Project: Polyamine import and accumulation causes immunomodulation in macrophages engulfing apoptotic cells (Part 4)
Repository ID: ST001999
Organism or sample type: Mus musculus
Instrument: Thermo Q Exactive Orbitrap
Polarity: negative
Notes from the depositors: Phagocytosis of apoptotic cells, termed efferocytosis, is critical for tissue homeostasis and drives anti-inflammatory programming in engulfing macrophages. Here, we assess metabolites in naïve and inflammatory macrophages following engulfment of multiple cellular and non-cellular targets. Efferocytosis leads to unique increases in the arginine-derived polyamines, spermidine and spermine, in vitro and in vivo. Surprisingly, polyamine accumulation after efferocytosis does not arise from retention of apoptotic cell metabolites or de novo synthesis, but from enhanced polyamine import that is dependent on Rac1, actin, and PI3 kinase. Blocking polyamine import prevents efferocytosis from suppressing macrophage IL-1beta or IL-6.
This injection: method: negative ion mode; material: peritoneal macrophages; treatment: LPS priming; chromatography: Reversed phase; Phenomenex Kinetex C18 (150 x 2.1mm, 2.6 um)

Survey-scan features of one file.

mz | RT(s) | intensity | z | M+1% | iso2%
244.897 | 59 | 1.2e4 | - | - | -
83.000 | 60 | 1.9e4 | - | - | -
112.988 | 60 | 1.9e4 | - | - | -
164.977 | 60 | 1.5e4 | - | - | -
210.936 | 60 | 1.2e4 | - | - | -
129.018 | 60 | 1.1e4 | - | - | -
220.965 | 60 | 1.1e5 | - | - | -
254.926 | 60 | 6.2e4 | - | - | -
272.958 | 60 | 4.7e4 | - | - | -
234.923 | 60 | 4.4e4 | - | - | -
232.944 | 60 | 3.5e4 | - | - | -
127.005 | 60 | 3.4e4 | - | - | -
126.904 | 60 | 2.6e4 | - | - | -
356.940 | 60 | 2.1e4 | - | - | -
186.112 | 60 | 1.7e4 | - | - | -
338.929 | 60 | 1.6e4 | - | - | -
170.943 | 60 | 1.4e4 | - | - | -
198.965 | 60 | 1.4e4 | - | - | -
156.964 | 60 | 9.8e3 | - | - | -
286.937 | 61 | 1.2e5 | - | - | -
186.938 | 61 | 5.4e4 | - | - | -
326.929 | 61 | 5.3e4 | - | - | -
208.920 | 61 | 5.1e4 | - | - | -
324.914 | 61 | 3.9e4 | - | - | -
276.908 | 61 | 3.7e4 | - | - | -
92.926 | 61 | 1.8e4 | - | - | -
94.924 | 61 | 1.3e4 | - | - | -
276.969 | 61 | 1.3e4 | - | - | -
288.953 | 61 | 6.7e4 | - | - | -
316.947 | 61 | 3.2e4 | - | - | -
344.895 | 61 | 2.2e4 | - | - | -
302.910 | 62 | 2.4e4 | - | - | -
322.913 | 62 | 2.3e4 | - | - | -
244.971 | 62 | 1.8e4 | - | - | -
370.898 | 62 | 1.3e4 | - | - | -
144.056 | 62 | 1.0e4 | - | - | -
161.099 | 62 | 9.1e3 | - | - | -
354.924 | 62 | 5.6e4 | - | - | -
204.970 | 62 | 4.8e4 | - | - | -
206.928 | 62 | 2.4e4 | - | - | -
145.051 | 62 | 2.3e4 | - | - | -
392.901 | 62 | 2.1e4 | - | - | -
462.904 | 62 | 1.5e4 | - | - | -
176.983 | 62 | 9.2e4 | - | - | -
74.960 | 62 | 4.0e4 | - | - | -
160.891 | 62 | 3.0e4 | - | - | -
142.948 | 62 | 2.6e4 | - | - | -
118.950 | 62 | 2.6e4 | - | - | -
116.923 | 62 | 2.0e4 | - | - | -
100.963 | 62 | 1.8e4 | - | - | -
144.974 | 62 | 1.8e4 | - | - | -
93.990 | 62 | 1.7e4 | - | - | -
168.951 | 62 | 1.3e4 | - | - | -
156.029 | 62 | 9.9e3 | - | - | -
101.974 | 62 | 9.0e3 | - | - | -
158.125 | 62 | 8.0e3 | - | - | -
258.942 | 63 | 9.2e4 | - | - | -
226.931 | 63 | 2.3e4 | - | - | -
270.942 | 63 | 1.3e4 | - | - | -
342.903 | 63 | 1.2e4 | - | - | -
364.906 | 63 | 1.1e4 | - | - | -
149.034 | 63 | 8.8e3 | - | - | -
112.980 | 63 | 2.2e4 | - | - | -
274.916 | 63 | 1.6e4 | - | - | -
256.926 | 64 | 5.0e4 | - | - | -
384.935 | 64 | 1.1e4 | - | - | -
182.922 | 64 | 1.0e4 | - | - | -
155.070 | 64 | 9.6e3 | - | - | -
127.005 | 65 | 2.0e4 | - | - | -
168.972 | 65 | 2.3e4 | - | - | -
248.913 | 65 | 2.2e4 | - | - | -
296.919 | 65 | 2.0e4 | - | - | -
154.927 | 65 | 2.6e4 | - | - | -
230.955 | 65 | 1.7e4 | - | - | -
103.017 | 65 | 8.3e3 | - | - | -
107.940 | 65 | 7.6e3 | - | - | -
89.994 | 66 | 1.5e4 | - | - | -
214.939 | 66 | 9.5e3 | - | - | -
314.885 | 66 | 8.2e3 | - | - | -
274.885 | 66 | 1.4e4 | - | - | -
127.006 | 66 | 9.3e3 | - | - | -
116.923 | 68 | 1.9e4 | - | - | -
93.995 | 68 | 7.6e3 | - | - | -
150.961 | 68 | 2.7e4 | - | - | -
76.957 | 68 | 1.5e4 | - | - | -
164.070 | 68 | 9.8e3 | - | - | -
126.038 | 68 | 8.5e3 | - | - | -
96.044 | 68 | 8.2e3 | - | - | -
102.029 | 68 | 8.2e3 | - | - | -
162.959 | 68 | 8.1e4 | - | - | -
184.949 | 68 | 3.4e4 | - | - | -
159.893 | 68 | 2.7e4 | - | - | -
138.018 | 68 | 1.9e4 | - | - | -
174.946 | 68 | 1.8e4 | - | - | -
115.000 | 68 | 1.5e4 | - | - | -
129.018 | 68 | 1.2e4 | - | - | -
244.874 | 68 | 1.1e4 | - | - | -
103.017 | 68 | 9.0e3 | - | - | -
294.903 | 68 | 8.1e3 | - | - | -
118.925 | 69 | 7.3e4 | - | - | -
206.897 | 69 | 3.9e4 | - | - | -
228.931 | 69 | 2.9e4 | - | - | -
116.924 | 69 | 2.2e4 | - | - | -
116.932 | 69 | 1.9e4 | - | - | -
230.947 | 69 | 1.7e4 | - | - | -
224.915 | 69 | 1.1e4 | - | - | -
163.966 | 69 | 9.5e3 | - | - | -
316.900 | 69 | 9.3e3 | - | - | -
80.000 | 69 | 7.9e3 | - | - | -
162.892 | 69 | 4.1e4 | - | - | -
180.925 | 69 | 3.0e4 | - | - | -
188.938 | 69 | 2.6e4 | - | - | -
178.902 | 69 | 2.5e4 | - | - | -
136.961 | 69 | 1.5e4 | - | - | -
112.988 | 69 | 1.4e4 | - | - | -
176.935 | 69 | 1.1e4 | - | - | -
246.890 | 69 | 9.6e3 | - | - | -
156.924 | 69 | 8.8e3 | - | - | -
246.897 | 69 | 7.1e3 | - | - | -
164.963 | 70 | 1.1e4 | - | - | -
283.264 | 70 | 8.0e3 | - | - | -
141.022 | 70 | 2.4e4 | - | - | -
144.055 | 70 | 8.5e3 | - | - | -
97.028 | 70 | 7.0e3 | - | - | -
145.050 | 72 | 1.6e4 | - | - | -
132.019 | 72 | 6.9e3 | - | - | -
112.980 | 72 | 1.6e4 | - | - | -
116.923 | 72 | 2.1e4 | - | - | -
85.984 | 72 | 9.2e3 | - | - | -
143.053 | 72 | 8.7e3 | - | - | -
136.039 | 72 | 8.6e3 | - | - | -
240.946 | 72 | 8.4e3 | - | - | -
158.943 | 73 | 1.7e4 | - | - | -
94.924 | 73 | 9.3e3 | - | - | -
199.133 | 73 | 8.0e3 | - | - | -
167.045 | 73 | 7.9e3 | - | - | -
121.003 | 73 | 6.8e3 | - | - | -
116.932 | 73 | 1.8e4 | - | - | -
127.005 | 73 | 1.4e4 | - | - | -
117.986 | 73 | 9.5e3 | - | - | -
169.086 | 73 | 6.0e3 | - | - | -
178.993 | 74 | 9.4e3 | - | - | -
108.007 | 74 | 6.2e3 | - | - | -
122.966 | 74 | 1.5e4 | - | - | -
101.979 | 74 | 9.2e3 | - | - | -
131.035 | 74 | 8.6e3 | - | - | -
196.868 | 74 | 7.4e3 | - | - | -
112.022 | 74 | 6.9e3 | - | - | -
141.021 | 75 | 1.9e4 | - | - | -
118.941 | 75 | 1.1e4 | - | - | -
156.964 | 75 | 7.3e3 | - | - | -
185.081 | 75 | 6.8e3 | - | - | -
111.038 | 75 | 5.3e3 | - | - | -
246.897 | 75 | 6.8e3 | - | - | -
88.986 | 76 | 1.1e4 | - | - | -
145.024 | 76 | 5.7e3 | - | - | -
161.893 | 77 | 1.7e4 | - | - | -
227.201 | 77 | 7.7e3 | - | - | -
134.023 | 77 | 6.0e3 | - | - | -
148.039 | 77 | 6.0e3 | - | - | -
80.000 | 77 | 6.4e3 | - | - | -
138.018 | 78 | 1.8e4 | - | - | -
136.039 | 78 | 7.8e3 | - | - | -
139.039 | 78 | 6.4e3 | - | - | -
153.945 | 78 | 8.9e3 | - | - | -
165.040 | 78 | 8.6e3 | - | - | -
112.988 | 79 | 8.0e3 | - | - | -
143.006 | 79 | 6.8e3 | - | - | -
126.996 | 80 | 9.0e3 | - | - | -
133.981 | 80 | 6.4e3 | - | - | -
173.117 | 81 | 5.8e3 | - | - | -
143.034 | 82 | 9.0e3 | - | - | -
78.984 | 82 | 7.1e3 | - | - | -
340.945 | 82 | 6.5e3 | - | - | -
180.040 | 82 | 6.1e3 | - | - | -
90.026 | 82 | 5.8e3 | - | - | -
156.920 | 82 | 3.9e4 | - | - | -
156.894 | 82 | 2.3e4 | - | - | -
131.033 | 82 | 1.9e4 | - | - | -
156.954 | 82 | 1.6e4 | - | - | -
154.025 | 82 | 8.1e3 | - | - | -
167.996 | 82 | 7.4e3 | - | - | -
88.998 | 82 | 7.0e3 | - | - | -
83.995 | 82 | 6.7e3 | - | - | -
125.059 | 82 | 6.4e3 | - | - | -
144.073 | 82 | 6.0e3 | - | - | -
192.964 | 82 | 5.7e3 | - | - | -
145.050 | 83 | 1.6e4 | - | - | -
157.024 | 83 | 7.1e3 | - | - | -
116.985 | 83 | 6.0e3 | - | - | -
184.076 | 83 | 5.9e3 | - | - | -
167.045 | 83 | 5.8e3 | - | - | -
131.000 | 83 | 6.8e3 | - | - | -
138.909 | 84 | 1.5e4 | - | - | -
158.892 | 84 | 1.4e4 | - | - | -
131.035 | 84 | 7.6e3 | - | - | -
139.039 | 84 | 7.3e3 | - | - | -
194.905 | 86 | 6.1e4 | - | - | -
138.018 | 86 | 1.6e4 | - | - | -
196.868 | 86 | 6.5e3 | - | - | -
